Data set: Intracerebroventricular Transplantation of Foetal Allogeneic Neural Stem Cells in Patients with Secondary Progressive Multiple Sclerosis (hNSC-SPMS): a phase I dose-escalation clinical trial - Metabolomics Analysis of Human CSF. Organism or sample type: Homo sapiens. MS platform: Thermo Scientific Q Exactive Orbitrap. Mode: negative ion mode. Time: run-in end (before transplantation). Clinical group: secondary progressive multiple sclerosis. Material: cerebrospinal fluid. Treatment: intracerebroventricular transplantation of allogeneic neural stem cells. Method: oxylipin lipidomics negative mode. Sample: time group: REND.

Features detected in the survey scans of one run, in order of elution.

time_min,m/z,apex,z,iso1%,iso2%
4.70,485.0202,4.3e4,-,-,-
4.70,367.2459,3.3e4,-,-,-
4.70,487.0173,2.1e4,-,-,-
4.70,495.0491,2.4e5,1,37,24
4.70,164.0820,2.6e4,-,-,-
4.71,614.3466,9.7e4,1,34,-
4.71,259.1189,3.4e4,-,-,-
4.71,389.0414,2.2e4,-,-,-
4.72,461.1588,3.0e4,-,-,-
4.72,393.1719,2.0e5,1,21,-
4.72,493.0698,1.2e5,1,36,23
4.72,327.2542,2.5e4,-,-,-
4.73,116.9196,3.5e4,-,-,-
4.73,398.3276,2.7e4,-,-,-
4.74,544.2659,1.5e5,1,26,-
4.74,590.3467,1.1e5,1,33,-
4.74,383.1429,3.9e4,-,-,-
4.74,612.2537,3.1e4,-,-,-
4.74,534.2372,2.3e4,-,-,-
4.74,509.1004,2.0e4,-,-,-
4.75,367.2162,5.3e4,1,18,-
4.75,361.1669,4.2e4,-,-,-
4.75,329.0583,3.5e4,-,-,-
4.75,653.3019,3.0e4,-,-,-
4.75,183.0111,2.1e4,-,-,-
4.76,327.0603,3.6e4,-,-,-
4.76,451.0227,2.3e4,-,-,-
4.77,523.0621,2.5e5,1,43,30
4.77,552.3311,3.8e4,-,-,-
4.77,585.4485,2.5e4,-,-,-
4.77,271.2280,1.3e5,1,19,-
4.77,627.4958,2.5e4,-,-,-
4.78,659.1183,1.0e5,1,56,40
4.78,525.0412,8.8e4,1,47,26
4.78,635.4257,4.5e4,1,36,-
4.78,526.2939,3.8e4,-,-,-
4.78,649.0890,3.7e4,1,51,79
4.78,434.9908,3.0e4,-,-,-
4.78,571.0463,2.0e4,-,-,-
4.79,411.2424,3.0e4,-,-,-
4.79,443.0628,4.7e4,-,-,-
4.79,359.0475,3.8e4,-,-,-
4.79,417.0712,3.7e4,-,-,-
4.79,583.4328,2.5e4,-,-,-
4.79,243.1601,2.0e4,-,-,-
4.80,331.0526,3.0e5,1,21,-
4.80,313.0424,2.1e5,-,-,-
4.80,407.0857,1.7e5,1,20,-
4.80,493.1239,1.4e5,1,27,-
4.80,403.9357,9.2e4,1,31,-
4.80,685.1159,8.2e4,1,68,-
4.80,339.2904,8.2e4,1,25,-
4.80,314.0417,4.2e4,-,-,-
4.80,471.0801,4.0e4,-,-,-
4.80,340.2033,3.6e4,-,-,-
4.80,671.4169,7.9e4,-,-,-
4.80,138.0549,3.1e4,-,-,-
4.81,387.0611,6.9e4,-,-,-
4.81,223.6775,1.7e5,-,-,-
4.81,527.0201,1.5e5,-,-,-
4.82,608.3184,2.7e5,-,-,-
4.82,613.0758,1.8e5,1,53,52
4.82,226.0068,1.6e5,-,-,-
4.82,284.0853,1.6e5,-,-,-
4.82,165.2633,1.5e5,-,-,-
4.82,168.0186,1.1e5,-,-,-
4.82,480.3090,2.8e5,-,-,-
4.82,135.0471,2.5e5,-,-,-
4.82,551.1475,2.5e5,1,39,28
4.82,169.0336,1.8e5,-,-,-
4.82,221.0484,1.8e5,-,-,-
4.82,103.0386,1.6e5,-,-,-
4.82,530.3021,1.5e5,-,-,-
4.82,242.0385,1.2e5,-,-,-
4.82,207.0868,1.1e5,-,-,-
4.82,153.0020,1.0e5,-,-,-
4.82,152.9672,8.9e4,-,-,-
4.83,150.9877,2.8e5,-,-,-
4.83,593.1216,1.4e5,-,-,-
4.83,227.0036,1.3e5,-,-,-
4.83,307.0348,1.3e5,-,-,-
4.83,147.0292,1.3e5,-,-,-
4.83,565.1632,7.6e4,-,-,-
4.83,173.0809,6.8e4,-,-,-
4.83,169.0160,5.7e4,-,-,-
4.84,210.0658,2.8e5,-,-,-
4.84,118.9610,2.3e5,-,-,-
4.84,431.0326,1.8e5,-,-,-
4.84,243.0352,1.4e5,-,-,-
4.84,325.2168,1.2e5,-,-,-
4.84,658.3335,1.0e5,-,-,-
4.84,449.0447,9.9e4,-,-,-
4.84,192.9804,8.2e4,-,-,-
4.84,222.3169,7.0e4,-,-,-
4.84,271.0128,2.7e5,-,-,-
4.84,206.9959,2.5e5,-,-,-
4.84,377.0384,2.5e5,-,-,-
4.84,357.0134,2.0e5,-,-,-
4.84,137.0263,1.6e5,-,-,-
4.84,282.9947,1.4e5,-,-,-
4.84,224.3768,1.4e5,-,-,-
4.84,159.9746,1.3e5,-,-,-
4.84,706.0547,1.2e5,-,-,-
4.84,133.9847,1.1e5,-,-,-
4.84,191.0190,9.3e4,-,-,-
4.84,101.9323,5.1e4,-,-,-
4.85,593.4535,9.7e4,-,-,-
4.85,358.9931,9.2e4,-,-,-
4.85,567.4378,5.1e4,-,-,-
4.86,145.0494,7.3e4,-,-,-
4.86,156.8938,4.2e4,-,-,-
4.86,151.0502,4.1e4,-,-,-
4.86,154.0863,3.9e4,-,-,-
4.86,443.3491,4.6e4,-,-,-
4.86,145.0859,3.3e4,-,-,-
4.87,257.1753,7.4e4,-,-,-
4.87,267.1575,5.6e4,-,-,-
4.87,659.0270,5.3e4,-,-,-
4.87,218.9822,4.6e4,-,-,-
4.87,315.0579,1.5e5,-,-,-
4.87,423.0739,1.1e5,1,40,59
4.87,146.9819,3.7e4,-,-,-
4.87,241.4473,3.6e4,-,-,-
4.87,161.0447,3.2e4,-,-,-
4.87,661.0262,3.0e4,-,-,-
4.87,132.9222,2.4e4,-,-,-
4.87,160.9731,2.3e4,-,-,-
4.88,365.2696,1.2e5,-,-,-
4.88,240.4477,5.2e4,-,-,-
4.88,121.0282,5.1e4,-,-,-
4.88,137.0706,4.7e4,-,-,-
4.88,155.0815,3.7e4,-,-,-
4.88,239.1658,2.9e4,-,-,-
4.88,224.6755,2.5e4,-,-,-
4.88,208.9757,2.3e4,-,-,-
4.88,199.0971,2.1e4,-,-,-
4.88,222.6837,2.4e5,-,-,-
4.88,238.6772,1.6e5,-,-,-
4.88,299.2588,1.4e5,-,-,-
4.88,164.8206,1.1e5,-,-,-
4.88,398.3272,5.3e4,-,-,-
4.88,148.8202,4.8e4,-,-,-
4.88,255.1963,3.7e4,-,-,-
4.88,379.1561,2.7e4,-,-,-
4.88,117.0180,2.1e4,-,-,-
4.89,300.0254,1.2e5,-,-,-
4.89,445.3167,4.6e4,-,-,-
4.89,451.0580,4.5e4,-,-,-
4.89,249.1493,4.3e4,-,-,-
4.89,465.3586,3.6e4,-,-,-
4.89,586.9875,3.6e4,-,-,-
4.89,481.3534,3.5e4,-,-,-
4.89,463.3428,3.1e4,-,-,-
4.89,658.1583,3.1e4,-,-,-
4.89,367.2457,2.9e4,-,-,-
4.89,102.9553,2.9e4,-,-,-
4.89,134.0348,2.8e4,-,-,-
4.89,194.0815,2.3e4,-,-,-
4.89,130.0398,7.2e4,-,-,-
4.89,653.3019,2.9e4,-,-,-
4.89,112.0391,2.7e4,-,-,-
4.89,429.2970,2.7e4,-,-,-
4.89,512.2369,2.7e4,-,-,-
4.89,105.0444,2.5e4,-,-,-
4.89,425.0536,2.2e4,-,-,-
4.89,289.9368,2.2e4,-,-,-
4.89,164.9264,2.0e4,-,-,-
4.90,483.0410,7.2e4,-,-,-
4.90,185.1175,5.4e4,-,-,-
4.90,485.0376,4.0e4,-,-,-
4.90,520.3852,3.2e4,-,-,-
4.90,149.0709,3.0e4,-,-,-
4.90,465.1109,2.9e4,-,-,-
4.90,201.1127,2.0e4,-,-,-
4.91,502.2941,5.8e4,1,31,-
4.91,143.0451,4.9e4,-,-,-
4.91,465.2856,4.7e4,-,-,-
4.91,731.1775,3.0e4,-,-,-
4.91,257.2124,2.7e4,-,-,-
4.91,161.8931,2.7e4,-,-,-
4.91,205.1078,2.3e4,-,-,-
4.91,127.0865,2.3e4,-,-,-
4.91,140.0705,6.0e4,-,-,-
4.91,120.0554,5.1e4,-,-,-
4.91,452.2783,4.9e4,-,-,-
4.91,133.0395,2.3e4,-,-,-
4.91,303.9887,2.2e4,-,-,-
4.91,173.0297,2.0e4,-,-,-
4.92,597.0811,1.4e5,-,-,-
4.92,634.3340,1.2e5,1,26,-
4.92,598.0815,9.1e4,1,61,-
4.92,506.3252,5.4e4,-,-,-
4.92,160.8917,4.3e4,-,-,-
4.92,164.8946,2.6e4,-,-,-
4.92,556.3176,5.6e4,-,-,-
4.93,369.3009,4.9e4,1,32,-
4.93,281.2487,3.1e4,-,-,-
4.93,698.3907,2.4e4,-,-,-
4.94,557.3206,1.4e5,1,24,-
4.94,445.3170,4.5e4,-,-,-
4.94,467.1237,2.7e4,-,-,-
4.94,625.3083,2.0e4,-,-,-
4.94,241.1192,2.0e4,-,-,-
4.94,255.2328,2.5e5,1,19,-
4.94,224.0321,1.4e5,-,-,-
4.94,337.2059,1.4e5,1,20,-
4.94,598.2893,1.4e5,1,29,33
4.94,598.3726,6.9e4,1,38,-
4.94,744.2937,5.1e4,1,33,-
4.94,271.0130,4.5e4,-,-,-
4.94,666.2775,3.7e4,-,-,-
4.94,592.3018,3.1e4,-,-,-
4.94,578.3580,2.9e4,-,-,-
4.94,491.0904,2.9e4,-,-,-
4.95,509.1005,2.5e5,1,34,28
4.95,584.3571,2.3e5,1,33,6
4.95,676.3060,2.1e5,1,35,8
4.95,301.0057,2.0e5,-,-,-
4.95,499.0720,1.8e5,1,33,65
4.95,419.0508,1.6e5,1,32,-
4.95,645.0658,1.5e5,1,54,41
4.95,654.3085,1.1e5,1,46,16
4.95,343.0526,1.1e5,1,20,13
4.95,553.1271,1.0e5,1,47,27
4.95,441.0326,1.0e5,-,-,-
4.95,347.2439,8.7e4,1,25,-
4.95,228.9657,8.5e4,-,-,-
4.95,612.2610,7.1e4,1,41,-
4.95,223.3737,6.2e4,-,-,-
4.95,409.2359,6.2e4,-,-,-
4.95,652.3444,5.9e4,-,-,-
4.95,509.0088,5.4e4,1,49,-
4.95,377.0382,4.5e4,-,-,-
4.95,635.0363,4.1e4,1,59,102
4.95,541.6364,3.6e4,-,-,-
4.95,582.3406,3.3e4,1,59,-
4.95,447.0811,3.2e4,-,-,-
4.95,567.1422,3.2e4,1,45,-
4.95,539.0141,3.1e4,-,-,-
4.95,570.3416,3.1e4,-,-,-
4.95,688.2610,2.4e4,-,-,-
4.95,443.0294,2.3e4,-,-,-
4.95,347.0114,2.2e4,-,-,-
4.95,624.2916,2.2e4,-,-,-
4.95,713.0543,2.1e4,-,-,-
4.95,396.3116,2.1e4,-,-,-
4.95,667.0473,2.0e4,-,-,-
4.95,147.0553,1.9e4,-,-,-
4.95,689.0935,2.9e4,-,-,-
4.95,125.0344,2.5e4,-,-,-
4.95,418.9586,2.4e4,-,-,-
4.95,205.1078,2.3e4,-,-,-
4.96,583.0288,4.2e4,1,58,56
4.97,567.4378,2.9e5,1,37,10
4.97,299.2591,5.7e4,-,-,-
4.97,635.4253,5.2e4,1,26,-
4.97,597.3048,4.5e4,-,-,-
4.97,590.3467,4.0e4,-,-,-
4.97,270.2155,2.7e4,-,-,-
4.97,341.2696,2.6e4,-,-,-
4.97,585.4490,2.6e4,-,-,-
4.97,647.1087,2.5e4,-,-,-
4.97,649.1073,2.1e4,-,-,-
4.97,627.4956,2.4e4,-,-,-
4.98,261.1346,2.0e4,-,-,-
4.98,397.1584,2.2e4,-,-,-
4.99,407.1874,1.2e5,1,20,-
5.00,643.0865,4.5e4,1,50,30
5.00,472.3279,3.9e4,-,-,-
5.00,597.0810,1.4e5,1,56,34
5.00,423.0740,9.6e4,-,-,-
5.00,593.4535,6.5e4,1,42,-
5.00,425.0710,5.2e4,1,30,-
5.01,499.0721,2.0e5,1,35,49
5.01,441.0326,1.6e5,1,37,18
5.01,478.2939,1.5e5,1,23,-
5.01,616.3622,4.4e4,-,-,-
5.01,727.4435,4.0e4,1,44,-
5.01,465.3585,3.3e4,-,-,-
5.01,238.6774,2.4e4,-,-,-
5.01,555.1251,2.2e4,-,-,-
5.01,164.8201,2.2e4,-,-,-
5.02,419.0508,2.8e5,1,31,18
5.02,463.0955,2.5e5,1,36,22
5.02,343.0526,2.0e5,1,20,14
5.02,228.9658,1.5e5,-,-,-
5.02,307.1950,1.0e5,1,26,-
5.02,271.0131,7.4e4,-,-,-
5.02,553.1271,7.1e4,-,-,-
5.02,302.0048,5.9e4,-,-,-
5.02,347.0113,5.3e4,-,-,-
5.02,377.0378,5.0e4,-,-,-
5.02,303.0024,4.6e4,-,-,-
5.02,526.0911,2.3e4,-,-,-
5.02,229.9650,2.1e4,-,-,-
5.02,157.0496,1.9e4,-,-,-
5.02,544.3855,9.4e4,1,34,-
5.02,283.2643,8.2e4,1,23,-
5.02,517.3899,4.6e4,-,-,-
5.02,337.2151,4.3e4,-,-,-
5.03,226.0064,1.7e5,-,-,-
5.03,347.2440,1.4e5,1,16,-
5.03,702.3218,1.3e5,1,27,-
5.03,299.2016,1.0e5,1,18,-
5.03,381.2317,1.0e5,1,19,-
5.03,227.2012,7.6e4,-,-,-
5.03,624.3051,7.3e4,1,33,29
5.03,281.2485,6.9e4,1,25,-
5.03,680.3243,5.6e4,1,37,-
5.03,583.3366,5.5e4,-,-,-
5.03,323.2204,4.2e4,-,-,-
5.03,770.3090,3.2e4,-,-,-
5.03,446.1609,3.2e4,-,-,-
5.03,624.3884,3.0e4,-,-,-
5.03,567.7538,2.2e4,-,-,-
5.03,435.2516,2.2e4,-,-,-
5.03,692.2929,2.1e4,-,-,-
5.03,367.1891,2.0e4,-,-,-
5.04,227.0039,1.0e5,-,-,-
5.04,483.0408,8.8e4,1,40,61
5.04,610.3729,7.4e4,1,40,-
5.04,520.2656,4.2e4,-,-,-
5.04,638.2769,3.4e4,-,-,-
5.04,451.0584,3.2e4,-,-,-
5.04,647.1096,1.9e5,1,44,62
5.04,653.4062,8.8e4,1,42,-
5.04,613.0754,6.4e4,1,56,36
5.04,375.0249,6.3e4,-,-,-
5.04,307.0472,4.7e4,-,-,-
5.04,222.6837,3.6e4,-,-,-
5.04,159.0085,2.7e4,-,-,-
5.04,429.2856,2.7e4,-,-,-
5.04,233.0279,2.4e4,-,-,-
5.04,674.1290,2.4e4,-,-,-
5.04,291.0161,2.1e4,-,-,-
5.05,509.1003,9.9e4,1,39,-
5.05,356.1870,2.3e4,-,-,-
5.05,127.0388,2.2e4,-,-,-
5.05,165.0184,2.2e4,-,-,-
5.05,523.0622,2.8e5,1,45,30
5.05,569.0674,1.2e5,1,50,26
5.05,425.2581,6.4e4,1,24,-
5.05,559.0390,4.2e4,1,54,63
5.05,469.2838,3.2e4,-,-,-
5.05,187.1332,2.7e4,-,-,-
5.06,433.0116,5.2e4,1,37,-
5.06,116.9195,3.2e4,-,-,-
5.06,342.2649,2.7e4,-,-,-
5.07,299.2591,6.2e4,-,-,-
5.08,537.0958,3.7e4,1,44,-
5.08,486.0385,1.9e4,-,-,-
5.09,502.3752,3.4e4,-,-,-
5.09,528.3096,2.1e4,-,-,-
5.10,531.3174,8.6e4,1,30,-
5.10,629.1255,2.8e5,1,47,34
5.10,579.0648,2.5e5,1,31,-
5.10,347.0111,2.4e5,1,16,11
5.10,539.0934,1.8e5,1,43,32
5.10,671.0999,1.8e5,1,55,40
5.10,602.0891,1.6e5,1,51,28
5.10,699.0765,1.2e5,1,59,43
5.10,507.0019,1.2e5,1,36,-
5.10,653.0864,8.0e4,1,51,29
5.10,731.0666,7.5e4,1,72,69
5.10,643.1411,5.9e4,1,49,37
5.10,627.1086,5.3e4,1,48,-
5.10,598.0814,4.9e4,-,-,-
5.10,554.3463,4.6e4,-,-,-
5.10,564.3444,3.7e4,-,-,-
5.10,342.9595,3.1e4,-,-,-
5.10,641.0171,3.1e4,1,67,68
5.10,234.9212,2.9e4,-,-,-
5.10,643.0576,2.9e4,-,-,-
5.10,233.9240,2.8e4,-,-,-
5.10,637.0686,2.7e4,-,-,-
5.10,615.1098,2.7e4,-,-,-
5.10,483.3691,2.5e4,-,-,-
5.10,639.1274,2.2e4,-,-,-
5.10,534.0210,2.1e4,-,-,-
5.10,606.9999,2.0e4,-,-,-
5.10,624.1083,2.0e4,-,-,-
5.11,509.0108,2.9e5,1,41,25
5.11,453.0365,2.6e5,1,23,-
5.11,232.9243,2.3e5,-,-,-
5.11,350.9697,1.5e5,1,20,12
5.11,274.9717,1.3e5,-,-,-
5.11,465.0559,1.2e5,1,31,56
5.11,645.0659,1.2e5,1,61,40
5.11,491.0903,1.0e5,1,38,-
5.11,667.0483,9.4e4,1,50,39
5.11,305.9635,9.2e4,-,-,-
5.11,659.0274,8.2e4,1,59,46
5.11,393.0167,7.1e4,1,20,21
5.11,546.2814,7.0e4,1,35,-
5.11,623.1258,6.3e4,1,42,33
5.11,306.9609,6.0e4,-,-,-
5.11,581.0475,5.6e4,1,43,-
5.11,561.0571,5.2e4,1,53,-
5.11,589.0701,4.1e4,1,48,-
5.11,527.0205,3.7e4,1,52,-
